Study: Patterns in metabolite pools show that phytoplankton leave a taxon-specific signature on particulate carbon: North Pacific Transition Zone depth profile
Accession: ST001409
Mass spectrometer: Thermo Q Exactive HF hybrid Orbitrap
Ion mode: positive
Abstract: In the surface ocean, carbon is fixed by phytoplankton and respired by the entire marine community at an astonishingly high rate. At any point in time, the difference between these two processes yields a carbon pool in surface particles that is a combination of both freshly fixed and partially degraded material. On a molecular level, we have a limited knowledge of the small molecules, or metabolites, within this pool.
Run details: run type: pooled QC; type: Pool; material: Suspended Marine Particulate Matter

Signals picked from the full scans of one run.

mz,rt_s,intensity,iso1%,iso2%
183.965,988,2.0e5,-,-
142.939,1006,5.6e5,-,-
354.026,1006,1.8e5,-,-
262.888,1007,3.6e5,-,-
149.023,1007,1.9e5,-,-
164.921,1026,4.7e5,-,-
170.068,1027,3.8e5,15,-
240.957,1027,2.5e5,-,-
239.923,1030,2.0e5,-,-
234.077,1044,7.6e5,-,-
147.113,1046,3.2e5,-,-
130.086,1046,2.0e5,-,-
104.082,1051,2.1e5,-,-
62.982,1069,2.5e5,-,-
296.046,1079,6.1e5,5,-
62.982,1080,2.5e5,-,-
197.101,1087,2.0e5,-,-
175.119,1088,5.8e6,7,-
257.933,1160,5.3e5,-,-
262.888,1160,2.6e5,-,-
284.870,1160,1.8e5,-,-
126.066,1224,2.9e5,-,-
136.950,1265,2.0e5,-,-
203.956,1266,3.7e5,-,-
61.040,1273,9.5e5,-,-
104.071,1274,3.7e5,-,-
118.065,1279,3.3e5,-,-
132.965,1292,2.0e5,-,-
62.982,1311,3.9e5,-,-
74.097,1312,2.8e6,5,-
128.954,1316,2.1e6,-,-
202.922,1316,6.8e5,-,-
268.893,1316,3.2e5,-,-
234.918,1316,2.2e5,-,-
144.928,1316,2.0e5,-,-
168.946,1316,1.9e5,-,-
85.077,1319,4.1e7,-,-
103.087,1319,3.4e7,-,-
101.071,1319,1.5e7,4,-
111.092,1319,1.2e7,-,-
112.087,1319,1.2e7,5,-
126.103,1319,1.1e7,-,-
102.092,1319,8.3e6,-,-
151.098,1319,3.8e6,-,-
87.056,1319,3.7e6,-,-
140.082,1319,3.6e6,-,-
97.077,1319,3.2e6,-,-
74.061,1319,3.1e6,-,-
122.072,1319,3.1e6,-,-
130.098,1319,3.0e6,-,-
110.072,1319,2.9e6,-,-
128.082,1319,2.3e6,-,-
76.040,1319,2.2e6,-,-
142.098,1319,2.1e6,-,-
109.076,1319,1.9e6,-,-
113.071,1319,1.7e6,-,-
73.077,1319,1.6e6,-,-
99.092,1319,1.6e6,-,-
75.056,1319,1.6e6,-,-
99.056,1319,1.5e6,-,-
117.066,1319,1.5e6,-,-
84.056,1319,1.4e6,-,-
70.066,1319,1.4e6,-,-
125.082,1319,1.3e6,-,-
89.071,1319,1.3e6,-,-
115.087,1319,1.2e6,-,-
84.081,1319,1.1e6,-,-
88.076,1319,9.3e5,-,-
127.087,1319,8.3e5,-,-
100.087,1319,8.2e5,-,-
136.087,1319,7.7e5,-,-
138.066,1319,5.8e5,-,-
163.098,1319,5.8e5,-,-
154.098,1319,5.7e5,-,-
60.045,1319,5.4e5,-,-
100.076,1319,5.1e5,-,-
156.077,1319,4.9e5,-,-
86.061,1319,4.4e5,-,-
117.103,1319,4.4e5,-,-
131.082,1319,4.4e5,-,-
90.055,1319,4.1e5,-,-
118.065,1319,3.8e5,-,-
181.108,1319,3.7e5,-,-
115.050,1319,3.4e5,-,-
72.081,1319,3.3e5,-,-
96.056,1319,3.2e5,-,-
168.113,1319,3.2e5,-,-
129.066,1319,3.1e5,-,-
135.077,1319,3.1e5,-,-
143.082,1319,3.0e5,-,-
82.066,1319,2.8e5,-,-
152.082,1319,2.8e5,-,-
166.098,1319,2.7e5,-,-
190.109,1319,2.4e5,-,-
141.066,1319,2.1e5,-,-
107.061,1319,2.1e5,-,-
108.056,1319,2.0e5,-,-
86.097,1319,2.0e5,-,-
204.125,1319,2.0e5,-,-
72.045,1319,1.9e5,-,-
94.066,1319,1.9e5,-,-
96.081,1319,1.9e5,-,-
141.102,1319,1.8e5,-,-
123.056,1319,1.8e5,-,-
